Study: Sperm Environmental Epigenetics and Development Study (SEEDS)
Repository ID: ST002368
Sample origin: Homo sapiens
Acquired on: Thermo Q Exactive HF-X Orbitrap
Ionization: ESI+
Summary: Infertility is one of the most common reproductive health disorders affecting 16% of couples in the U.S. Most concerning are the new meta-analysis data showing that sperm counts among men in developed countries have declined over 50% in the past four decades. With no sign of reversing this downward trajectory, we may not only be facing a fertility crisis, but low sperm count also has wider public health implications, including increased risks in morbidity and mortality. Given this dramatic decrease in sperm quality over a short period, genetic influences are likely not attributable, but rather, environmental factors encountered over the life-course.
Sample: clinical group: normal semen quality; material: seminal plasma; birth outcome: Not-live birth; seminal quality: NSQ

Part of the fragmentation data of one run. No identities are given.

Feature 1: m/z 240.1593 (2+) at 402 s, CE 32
(84.081 0.257); (181.917 0.212); (200.155 0.554); (200.655 0.148);
(222.149 1.000); (222.651 0.267); (224.574 0.227); (226.047 0.254);
(227.022 0.190); (231.154 0.388)

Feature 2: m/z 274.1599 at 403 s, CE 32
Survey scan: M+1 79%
(81.070 0.793); (110.072 0.960); (121.028 0.768); (156.077 0.842);
(167.034 0.901); (183.913 0.617); (197.046 0.554); (203.914 0.481);
(213.099 1.000); (259.903 0.571)

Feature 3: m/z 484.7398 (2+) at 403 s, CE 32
(84.044 0.709); (87.055 0.283); (110.071 0.478); (133.061 1.000);
(136.076 0.395); (195.086 0.247); (315.198 0.204); (499.287 0.194);
(527.290 0.373); (545.305 0.301)

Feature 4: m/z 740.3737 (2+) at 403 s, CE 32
(110.071 0.821); (129.102 1.000); (420.238 0.322); (460.278 0.329);
(698.009 0.600); (698.342 0.509); (736.111 0.420); (867.473 0.360);
(1046.497 0.564); (1047.005 0.542)

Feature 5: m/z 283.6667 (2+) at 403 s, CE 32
(110.071 0.750); (156.077 0.569); (209.079 0.741); (213.098 0.695);
(223.095 0.430); (224.098 1.000); (243.153 0.502); (265.154 0.549);
(268.983 0.505); (301.063 0.954)

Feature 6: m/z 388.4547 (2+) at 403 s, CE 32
(70.065 0.135); (81.071 0.085); (84.081 0.131); (110.071 0.460);
(120.081 1.000); (121.084 0.088); (136.077 0.184); (319.154 0.081);
(462.580 0.165); (462.914 0.098)

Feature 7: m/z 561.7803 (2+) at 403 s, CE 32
(110.071 0.416); (113.071 0.230); (156.077 0.393); (212.140 0.661);
(240.134 0.353); (532.267 0.176); (561.780 1.000); (669.332 0.276);
(784.358 0.192); (883.429 0.306)

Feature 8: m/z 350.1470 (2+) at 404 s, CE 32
(72.081 0.140); (74.060 0.050); (116.072 0.048); (292.616 0.274);
(328.134 1.000); (328.633 0.209); (332.227 0.163); (336.929 0.054);
(350.148 0.281); (584.228 0.048)

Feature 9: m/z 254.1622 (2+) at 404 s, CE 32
(81.070 0.845); (99.080 0.488); (114.104 0.786); (214.158 0.327);
(236.152 1.000); (236.655 0.340); (245.158 0.946); (245.659 0.254);
(288.196 0.388); (347.243 0.304)

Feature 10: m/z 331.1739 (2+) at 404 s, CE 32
(72.081 1.000); (90.055 0.606); (98.985 0.222); (110.072 0.139);
(203.104 0.417); (213.097 0.182); (217.101 0.154); (231.099 0.525);
(360.139 0.369); (473.233 0.202)

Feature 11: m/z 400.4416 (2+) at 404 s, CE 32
(75.884 0.429); (107.001 0.419); (110.071 1.000); (129.101 0.399);
(154.859 0.438); (184.710 0.434); (202.873 0.646); (218.869 0.562);
(304.941 0.681)

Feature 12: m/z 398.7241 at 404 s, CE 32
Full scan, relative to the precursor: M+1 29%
(70.065 0.350); (86.097 0.441); (110.071 1.000); (115.040 0.269);
(129.102 0.370); (201.124 0.503)

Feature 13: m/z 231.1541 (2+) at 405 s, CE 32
(84.081 0.408); (84.960 0.293); (170.913 0.307); (183.912 0.507);
(198.985 0.336); (199.023 0.406); (200.155 0.539); (203.019 0.304);
(217.033 1.000); (222.149 0.748)

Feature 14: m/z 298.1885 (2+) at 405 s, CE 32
(81.070 0.124); (99.080 0.108); (218.651 0.092); (227.656 0.080);
(266.020 0.073); (281.052 0.097); (282.052 0.203); (284.030 0.175);
(300.063 1.000); (301.060 0.171)

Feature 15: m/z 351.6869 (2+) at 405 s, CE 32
(72.081 0.721); (86.097 0.372); (87.056 0.233); (102.055 0.089);
(133.061 1.000); (231.098 0.166); (241.083 0.122); (259.093 0.362);
(354.165 0.190); (372.177 0.226)

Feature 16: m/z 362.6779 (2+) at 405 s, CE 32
(72.081 0.051); (86.097 0.251); (120.081 1.000); (121.084 0.060);
(130.050 0.221); (133.061 0.044); (243.134 0.192); (249.124 0.990);
(250.126 0.118)

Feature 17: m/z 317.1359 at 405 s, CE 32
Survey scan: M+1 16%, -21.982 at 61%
(70.066 0.008); (110.071 0.017); (179.027 0.010); (221.103 0.010);
(299.203 0.012); (317.136 1.000)

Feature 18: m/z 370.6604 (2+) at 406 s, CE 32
(84.044 0.371); (253.120 0.406); (311.146 0.606); (317.149 0.872);
(317.642 0.847); (353.143 0.357); (353.639 0.323); (361.655 0.577);
(362.149 1.000); (370.659 0.573)

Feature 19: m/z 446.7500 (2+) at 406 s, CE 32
(70.065 1.000); (181.115 0.251); (195.113 0.284); (213.123 0.424);
(243.639 0.917); (244.140 0.209); (292.165 0.983); (292.666 0.220);
(330.217 0.532); (389.217 0.506)

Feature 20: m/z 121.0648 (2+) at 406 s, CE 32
(78.997 0.189); (84.960 0.674); (88.953 0.560); (93.013 0.227);
(93.070 0.312); (97.008 0.392); (104.948 1.000); (106.964 0.727);
(111.023 0.775); (121.064 0.424)

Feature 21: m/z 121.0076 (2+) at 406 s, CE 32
(78.997 0.215); (84.960 0.682); (88.953 0.593); (91.940 0.173);
(93.013 0.187); (93.070 0.318); (97.008 0.351); (104.948 1.000);
(106.964 0.686); (111.023 0.828)

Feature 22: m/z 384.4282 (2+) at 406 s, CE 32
(81.071 0.244); (110.071 0.298); (202.875 0.342); (252.074 0.401);
(294.957 0.327); (304.941 0.292); (308.937 0.259); (322.953 0.362);
(368.416 1.000); (368.919 0.379)

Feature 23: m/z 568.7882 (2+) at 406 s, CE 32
(110.071 0.412); (113.071 0.236); (156.077 0.438); (212.139 0.741);
(240.134 0.472); (568.789 1.000); (669.332 0.144); (798.375 0.218);
(897.445 0.388); (898.450 0.158)

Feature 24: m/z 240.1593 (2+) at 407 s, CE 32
(84.081 0.372); (181.915 0.464); (200.155 0.625); (222.151 1.000);
(222.651 0.366); (226.047 0.887); (227.024 0.476); (229.003 0.331);
(231.152 0.433); (242.038 0.333)

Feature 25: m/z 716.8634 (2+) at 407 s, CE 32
(102.055 0.134); (110.072 0.195); (129.102 0.103); (136.076 1.000);
(137.079 0.116); (147.077 0.203); (235.145 0.149); (320.124 0.163);
(785.643 0.166); (785.906 0.120)

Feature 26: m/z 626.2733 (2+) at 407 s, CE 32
(101.071 0.416); (110.071 1.000); (129.102 0.226); (132.102 0.249);
(201.124 0.684); (715.379 0.202); (715.711 0.213); (752.390 0.371);
(752.723 0.439); (753.056 0.284)

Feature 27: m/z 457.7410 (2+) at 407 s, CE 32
(86.096 0.264); (88.039 0.106); (110.071 0.322); (141.102 0.089);
(156.102 0.129); (201.123 1.000); (202.126 0.075); (229.118 0.081);
(253.093 0.131); (686.252 0.165)

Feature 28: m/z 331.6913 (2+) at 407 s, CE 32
(72.081 1.000); (85.029 0.851); (110.072 0.907); (125.097 0.503);
(171.102 0.596); (189.114 0.686); (213.099 0.499); (273.135 0.452);
(313.277 0.292); (545.301 0.387)

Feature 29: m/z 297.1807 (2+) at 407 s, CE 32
(81.070 0.042); (265.019 0.059); (281.051 0.202); (283.030 0.171);
(299.062 1.000); (300.062 0.067)

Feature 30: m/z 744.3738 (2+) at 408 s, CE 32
(110.072 1.000); (129.103 0.891); (136.077 0.207); (703.659 0.253);
(704.007 0.228); (739.360 0.229); (739.614 0.251); (739.864 0.221);
(1054.493 0.206); (1055.022 0.224)

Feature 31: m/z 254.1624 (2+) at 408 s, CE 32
(81.070 0.372); (99.081 0.186); (114.103 0.429); (158.113 0.192);
(167.118 0.252); (214.158 0.307); (223.163 0.249); (236.152 1.000);
(236.654 0.263); (245.158 0.668)

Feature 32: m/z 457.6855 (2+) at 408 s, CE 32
(86.097 0.237); (88.039 0.095); (110.071 0.301); (141.102 0.087);
(156.102 0.116); (201.124 1.000); (229.119 0.087); (253.093 0.143);
(482.164 0.073); (686.254 0.177)

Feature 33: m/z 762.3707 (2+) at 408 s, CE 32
(129.102 0.322); (136.076 1.000); (216.098 0.339); (219.134 0.235);
(221.092 0.271); (653.310 0.425); (695.853 0.179); (709.851 0.344);
(762.378 0.623); (1090.525 0.268)

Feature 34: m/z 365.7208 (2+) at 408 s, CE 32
(84.044 0.218); (84.081 0.215); (86.096 0.690); (129.069 0.179);
(129.102 1.000); (148.060 0.213); (197.129 0.486); (242.186 0.207);
(375.224 0.231); (488.309 0.184)

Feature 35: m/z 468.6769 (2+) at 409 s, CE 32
(86.096 0.217); (110.071 0.412); (156.102 0.108); (159.092 0.514);
(188.070 0.245); (201.124 0.692); (253.095 0.118); (468.676 1.000);
(480.169 0.133); (708.240 0.201)

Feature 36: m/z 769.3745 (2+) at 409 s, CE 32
(110.071 0.305); (129.102 0.139); (157.098 0.064); (204.134 0.066);
(235.119 0.086); (389.215 0.059); (623.326 0.182); (657.315 0.243);
(657.817 0.082); (769.375 1.000)

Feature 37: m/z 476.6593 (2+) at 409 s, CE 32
(110.072 0.237); (130.065 0.221); (132.081 0.115); (159.092 1.000);
(188.071 0.164); (374.612 0.153); (419.149 0.127); (467.654 0.379);
(468.153 0.162); (476.660 0.606)

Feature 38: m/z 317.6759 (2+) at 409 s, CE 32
(88.040 0.186); (110.072 0.602); (130.066 1.000); (156.077 0.270);
(159.092 0.283); (188.071 0.369); (221.104 0.261); (249.098 0.313);
(267.112 0.360); (315.194 0.199)

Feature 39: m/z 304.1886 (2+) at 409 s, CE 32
(110.071 0.207); (249.178 0.517); (249.678 0.226); (258.184 0.302);
(272.180 0.352); (272.679 0.151); (281.186 0.761); (281.688 0.224);
(295.183 0.170); (304.189 1.000)

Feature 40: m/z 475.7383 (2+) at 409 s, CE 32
(84.044 0.221); (84.080 0.230); (86.096 0.298); (110.072 1.000);
(120.081 0.268); (156.077 0.352); (159.093 0.708); (213.096 0.204);
(374.610 0.159); (467.649 0.219)

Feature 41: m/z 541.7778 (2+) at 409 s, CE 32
(84.045 0.348); (84.081 0.184); (86.097 0.496); (110.071 1.000);
(112.112 0.187); (129.102 0.258); (201.124 0.261); (227.139 0.494);
(519.781 0.548); (520.281 0.209)

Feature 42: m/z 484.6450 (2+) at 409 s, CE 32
(70.065 0.385); (84.044 0.428); (86.096 0.736); (110.071 0.892);
(117.057 1.000); (130.065 0.627); (143.073 0.646); (159.092 0.841);
(188.071 0.592); (201.123 0.533)

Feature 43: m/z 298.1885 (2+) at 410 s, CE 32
(81.070 0.149); (87.056 0.152); (99.080 0.142); (218.653 0.123);
(227.656 0.360); (241.655 0.123); (282.050 0.192); (284.032 0.170);
(300.063 1.000); (301.060 0.185)

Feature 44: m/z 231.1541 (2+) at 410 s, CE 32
(84.081 0.175); (150.110 0.226); (164.106 0.275); (173.113 0.117);
(183.913 0.130); (199.146 1.000); (199.647 0.253); (208.148 0.121);
(217.034 0.268); (343.239 0.111)

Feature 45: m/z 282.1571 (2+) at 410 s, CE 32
(110.071 0.722); (156.077 0.909); (167.093 0.277); (195.087 0.468);
(213.098 1.000); (246.157 0.624); (264.163 0.631); (297.186 0.559);
(300.063 0.724); (315.196 0.357)

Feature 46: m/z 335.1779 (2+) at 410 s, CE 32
(110.071 0.399); (119.050 0.169); (136.076 1.000); (156.077 0.823);
(297.182 0.227); (301.130 0.152); (315.195 0.276); (317.161 0.290);
(319.138 0.380); (470.266 0.180)

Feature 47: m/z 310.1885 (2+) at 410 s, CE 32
(110.071 0.214); (255.178 0.252); (264.183 0.267); (264.685 0.083);
(278.180 0.293); (278.679 0.140); (287.186 0.744); (287.687 0.263);
(301.182 0.108); (310.189 1.000)

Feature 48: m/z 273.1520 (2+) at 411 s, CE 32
(81.070 0.276); (110.071 0.745); (156.077 1.000); (167.092 0.273);
(195.087 0.428); (202.911 0.467); (213.097 0.712); (258.902 0.973);
(297.187 0.426); (315.194 0.343)

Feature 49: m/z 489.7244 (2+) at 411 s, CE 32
(84.045 0.084); (84.081 0.070); (86.097 0.091); (95.060 0.064);
(110.071 0.206); (129.101 0.075); (201.124 0.092); (330.217 0.451);
(445.291 0.055); (446.301 1.000)

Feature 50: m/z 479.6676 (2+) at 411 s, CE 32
(84.081 0.162); (110.072 0.126); (234.149 0.132); (236.153 0.112);
(237.161 0.167); (318.206 0.271); (350.233 0.180); (363.228 0.355);
(434.290 1.000); (435.300 0.157)

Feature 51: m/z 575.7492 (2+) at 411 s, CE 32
(110.071 1.000); (164.118 0.125); (209.140 0.324); (237.134 0.197);
(253.093 0.080); (473.704 0.183); (474.208 0.056); (575.750 0.547);
(694.314 0.059); (914.366 0.065)

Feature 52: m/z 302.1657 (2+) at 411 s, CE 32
(86.097 0.209); (130.065 0.447); (159.092 0.637); (188.070 0.648);
(268.140 0.467); (269.126 0.173); (270.158 1.000); (270.660 0.297);
(286.150 0.150); (381.225 0.159)

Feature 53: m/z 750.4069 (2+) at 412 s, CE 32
(129.102 0.891); (130.050 0.449); (147.076 0.658); (185.165 0.930);
(213.160 0.550); (226.119 0.522); (403.230 0.454); (517.274 0.502);
(588.310 1.000); (687.378 0.484)

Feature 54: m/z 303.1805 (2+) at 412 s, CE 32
(110.071 0.223); (248.171 0.444); (257.176 0.247); (270.659 0.400);
(271.172 0.492); (271.672 0.197); (280.178 0.877); (280.680 0.241);
(294.176 0.196); (303.182 1.000)

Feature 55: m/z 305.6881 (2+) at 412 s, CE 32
(81.070 0.363); (84.045 0.283); (84.081 0.673); (99.080 0.326);
(130.049 0.561); (170.060 0.262); (218.868 0.378); (220.884 0.331);
(296.684 1.000); (297.182 0.282)

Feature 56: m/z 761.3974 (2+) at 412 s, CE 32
(110.072 0.105); (129.102 0.065); (185.166 0.066); (688.372 0.035);
(752.894 0.036); (761.400 1.000); (906.462 0.028); (951.489 0.045);
(1181.564 0.066); (1247.656 0.044)

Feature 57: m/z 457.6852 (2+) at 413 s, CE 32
(86.097 0.281); (88.039 0.106); (110.071 0.384); (141.102 0.085);
(156.102 0.103); (201.124 1.000); (229.117 0.104); (253.092 0.147);
(367.131 0.070); (686.250 0.186)

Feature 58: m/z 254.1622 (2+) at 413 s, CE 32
(81.070 0.936); (99.081 0.581); (114.103 1.000); (214.158 0.274);
(223.163 0.306); (236.152 0.561); (240.938 0.224); (245.157 0.504);
(288.197 0.333); (347.242 0.230)

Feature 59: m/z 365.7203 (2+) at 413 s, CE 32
(70.067 0.285); (84.081 0.516); (86.096 0.328); (99.204 0.286);
(129.103 0.334); (138.056 1.000); (168.065 0.383); (236.163 0.404);
(321.255 0.487); (336.933 0.482)

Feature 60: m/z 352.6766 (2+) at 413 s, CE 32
(60.045 0.236); (84.044 0.232); (86.097 1.000); (106.050 0.879);
(110.072 0.365); (240.096 0.199); (309.080 0.193); (317.100 0.325);
(335.110 0.586); (355.123 0.390)

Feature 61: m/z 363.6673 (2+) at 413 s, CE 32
(84.045 0.312); (84.081 0.294); (86.096 1.000); (106.050 0.667);
(128.032 0.341); (129.065 0.267); (240.098 0.327); (298.363 0.182);
(355.121 0.352); (377.104 0.223)

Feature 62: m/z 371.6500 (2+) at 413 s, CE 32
(84.044 0.337); (86.097 0.267); (89.060 0.269); (195.087 0.225);
(302.780 0.242); (353.114 0.479); (354.127 0.333); (362.645 1.000);
(363.145 0.513); (371.649 0.224)

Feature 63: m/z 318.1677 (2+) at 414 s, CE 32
(84.045 0.192); (110.072 0.771); (156.077 1.000); (249.099 0.244);
(267.109 0.294); (284.174 0.128); (297.186 0.372); (302.794 0.125);
(309.686 0.158); (315.197 0.316)

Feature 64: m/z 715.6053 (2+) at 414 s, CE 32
(101.071 0.266); (102.055 0.222); (110.071 0.691); (129.102 0.504);
(130.050 0.471); (136.076 1.000); (147.076 0.693); (462.298 0.204);
(715.605 0.413); (785.389 0.290)

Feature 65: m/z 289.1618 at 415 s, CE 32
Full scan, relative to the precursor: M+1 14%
(81.070 0.007); (134.045 0.006); (289.163 1.000)

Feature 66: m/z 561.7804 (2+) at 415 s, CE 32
(110.071 0.476); (113.071 0.213); (156.077 0.363); (212.139 0.651);
(240.135 0.344); (532.271 0.177); (561.781 1.000); (669.334 0.246);
(784.363 0.214); (883.428 0.323)

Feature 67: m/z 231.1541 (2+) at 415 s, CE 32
(84.081 0.205); (84.960 0.110); (150.111 0.152); (164.107 0.227);
(183.912 0.130); (199.025 0.130); (199.146 1.000); (199.648 0.234);
(208.152 0.153); (217.035 0.208)

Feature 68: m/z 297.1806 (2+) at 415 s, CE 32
(81.070 0.044); (265.018 0.061); (281.051 0.192); (283.030 0.197);
(299.062 1.000); (300.062 0.064)

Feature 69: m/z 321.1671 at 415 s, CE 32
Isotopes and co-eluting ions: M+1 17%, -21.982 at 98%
(101.899 0.036); (104.107 0.052); (191.877 0.044); (302.754 0.036);
(302.829 0.056); (321.171 1.000)

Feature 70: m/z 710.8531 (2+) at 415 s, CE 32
(102.055 0.167); (110.071 0.552); (129.102 0.262); (130.050 0.171);
(136.076 0.954); (147.077 0.319); (320.125 0.163); (706.600 0.186);
(710.854 1.000); (802.065 0.157)

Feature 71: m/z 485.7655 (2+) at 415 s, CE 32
(72.081 0.499); (84.044 0.261); (86.096 0.421); (110.071 0.844);
(129.102 0.251); (136.076 0.245); (156.077 0.284); (201.124 0.470);
(212.139 0.828); (240.135 1.000)

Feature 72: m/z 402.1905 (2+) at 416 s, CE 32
(72.081 0.453); (89.059 0.491); (103.039 0.734); (110.072 0.281);
(133.061 1.000); (133.086 0.506); (203.106 0.222); (231.098 0.301);
(302.804 0.227); (385.209 0.489)

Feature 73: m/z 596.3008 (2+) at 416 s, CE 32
(84.045 0.473); (84.081 0.406); (86.097 0.617); (101.071 0.239);
(110.071 1.000); (120.081 0.221); (129.102 0.516); (136.076 0.399);
(552.310 0.406); (714.359 0.220)

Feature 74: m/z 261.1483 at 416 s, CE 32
(84.081 0.348); (84.960 0.383); (85.029 0.729); (86.096 0.626);
(120.080 0.363); (129.102 0.513); (143.086 0.486); (183.118 0.483);
(203.107 1.000); (243.137 0.762)

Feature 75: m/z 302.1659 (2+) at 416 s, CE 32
(72.081 0.859); (81.070 0.489); (84.045 0.131); (85.029 0.131);
(99.080 1.000); (102.055 0.148); (118.087 0.158); (243.125 0.172);
(295.497 0.153); (466.184 0.235)

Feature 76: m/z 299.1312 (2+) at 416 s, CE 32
(55.055 0.068); (72.081 0.721); (176.569 0.051); (226.594 0.234);
(249.597 0.052); (299.131 1.000); (351.133 0.084); (369.144 0.120);
(498.188 0.248); (499.190 0.052)

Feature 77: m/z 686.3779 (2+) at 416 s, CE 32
(101.071 0.676); (129.102 0.885); (147.076 0.486); (185.165 1.000);
(213.160 0.521); (226.119 0.454); (275.171 0.423); (389.214 0.347);
(460.251 0.707); (1031.538 0.458)

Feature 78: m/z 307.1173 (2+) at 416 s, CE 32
(72.081 1.000); (84.045 0.189); (102.055 0.143); (118.086 0.167);
(171.048 0.141); (234.581 0.258); (307.117 0.281); (367.107 0.292);
(385.116 0.132); (496.149 0.156)

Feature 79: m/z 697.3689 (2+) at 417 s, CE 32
(101.071 0.102); (110.072 0.193); (120.081 0.066); (129.102 0.196);
(130.050 0.065); (147.077 0.063); (185.165 0.117); (223.107 0.067);
(685.846 0.077); (697.370 1.000)

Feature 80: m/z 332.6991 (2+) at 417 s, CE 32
(72.081 1.000); (110.071 0.447); (182.592 0.206); (187.110 0.162);
(215.103 0.239); (309.696 0.271); (310.200 0.177); (314.694 0.208);
(315.196 0.298); (547.315 0.211)

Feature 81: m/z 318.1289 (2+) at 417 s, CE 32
(72.081 0.765); (84.045 0.152); (85.028 0.327); (86.097 0.819);
(110.072 0.152); (188.071 0.968); (205.097 1.000); (347.119 0.131);
(437.237 0.149); (486.146 0.254)

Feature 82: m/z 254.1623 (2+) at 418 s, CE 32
(72.080 0.200); (81.070 1.000); (99.080 0.532); (114.103 0.942);
(127.087 0.177); (236.150 0.470); (240.937 0.192); (245.156 0.277);
(288.195 0.474); (347.241 0.374)

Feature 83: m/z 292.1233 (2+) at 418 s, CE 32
(72.081 0.734); (184.583 0.145); (193.589 0.071); (197.592 0.339);
(206.597 0.130); (233.585 0.125); (292.123 1.000); (440.182 0.110);
(466.183 0.086); (484.171 0.167)

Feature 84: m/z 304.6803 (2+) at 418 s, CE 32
(84.044 1.000); (85.029 0.356); (130.050 0.471); (218.868 0.544);
(220.884 0.404); (264.159 0.350); (281.188 0.340); (287.161 0.469);
(304.684 0.367); (479.313 0.643)

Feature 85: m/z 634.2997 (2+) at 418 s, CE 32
(110.072 0.466); (113.071 0.120); (212.140 0.407); (240.135 0.227);
(243.108 0.082); (559.782 0.093); (612.305 1.000); (612.803 0.513);
(885.411 0.107); (984.478 0.213)

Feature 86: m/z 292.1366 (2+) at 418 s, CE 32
(72.081 1.000); (184.583 0.118); (197.593 0.471); (206.596 0.152);
(233.582 0.165); (261.889 0.099); (277.920 0.115); (440.184 0.158);
(466.187 0.098); (484.171 0.197)

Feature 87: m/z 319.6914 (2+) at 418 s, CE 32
(86.096 1.000); (87.100 0.362); (110.071 0.175); (188.070 0.576);
(189.074 0.962); (205.097 0.468); (206.100 0.984); (220.884 0.170);
(310.688 0.359); (319.690 0.365)

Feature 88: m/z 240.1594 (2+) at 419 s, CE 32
(81.070 1.000); (84.081 0.539); (99.081 0.561); (148.038 0.385);
(181.917 0.914); (222.152 0.356); (226.046 0.916); (227.026 0.430);
(242.039 0.459); (363.228 0.458)

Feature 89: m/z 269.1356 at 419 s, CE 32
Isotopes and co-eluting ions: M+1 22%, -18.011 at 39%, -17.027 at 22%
(100.019 0.392); (123.042 0.760); (181.085 1.000)

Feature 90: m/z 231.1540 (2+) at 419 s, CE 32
(81.070 0.369); (84.081 0.429); (84.960 0.412); (170.914 0.297);
(183.913 0.577); (198.985 0.424); (199.024 0.434); (199.147 1.000);
(199.648 0.284); (217.032 0.727)

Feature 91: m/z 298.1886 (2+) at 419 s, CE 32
(72.080 0.088); (81.070 0.059); (87.055 0.057); (266.019 0.060);
(281.053 0.132); (282.053 0.222); (283.034 0.057); (284.031 0.199);
(300.062 1.000); (301.060 0.175)

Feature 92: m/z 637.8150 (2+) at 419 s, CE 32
(101.071 0.648); (129.102 0.631); (141.066 0.780); (159.076 1.000);
(187.072 0.677); (216.098 0.629); (242.150 0.589); (243.134 0.522);
(637.815 0.982); (928.439 0.493)

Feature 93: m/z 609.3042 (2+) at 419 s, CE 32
(84.044 0.907); (86.097 0.649); (101.071 0.685); (129.102 0.550);
(132.102 0.401); (216.098 0.407); (243.134 0.478); (355.162 1.000);
(609.306 0.649); (853.406 0.380)

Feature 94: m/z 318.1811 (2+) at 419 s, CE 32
(86.096 0.891); (110.072 0.063); (141.102 0.072); (146.060 0.071);
(156.076 0.054); (188.071 0.972); (205.097 1.000); (249.098 0.058);
(267.108 0.090); (318.180 0.518)

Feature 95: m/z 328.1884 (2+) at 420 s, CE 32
(110.072 0.181); (273.177 0.301); (273.677 0.126); (282.183 0.282);
(282.683 0.101); (296.181 0.205); (305.186 0.685); (305.688 0.241);
(319.184 0.111); (328.189 1.000)

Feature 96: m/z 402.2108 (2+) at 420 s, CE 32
(72.081 0.514); (87.055 0.190); (133.061 1.000); (203.103 0.224);
(215.103 0.063); (231.097 0.329); (232.133 0.089); (360.141 0.244);
(473.220 0.132); (572.295 0.064)

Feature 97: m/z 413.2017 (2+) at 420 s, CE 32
(72.081 0.507); (74.060 1.000); (84.044 0.581); (133.060 0.511);
(140.071 0.367); (155.042 0.415); (203.102 0.979); (231.098 0.500);
(301.141 0.294); (595.303 0.752)

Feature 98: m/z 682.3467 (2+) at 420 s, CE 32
(129.102 0.975); (136.076 0.720); (227.066 0.624); (244.093 0.764);
(373.135 0.729); (469.195 0.693); (666.321 1.000); (673.343 0.725);
(673.839 0.540); (765.390 0.664)

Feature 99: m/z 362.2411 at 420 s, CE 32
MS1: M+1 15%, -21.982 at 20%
(362.241 1.000)

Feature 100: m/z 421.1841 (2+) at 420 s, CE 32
(74.060 0.166); (84.044 0.141); (354.665 0.495); (355.166 0.135);
(376.676 0.139); (390.658 0.246); (391.160 0.132); (399.170 0.226);
(412.670 0.376); (421.183 1.000)
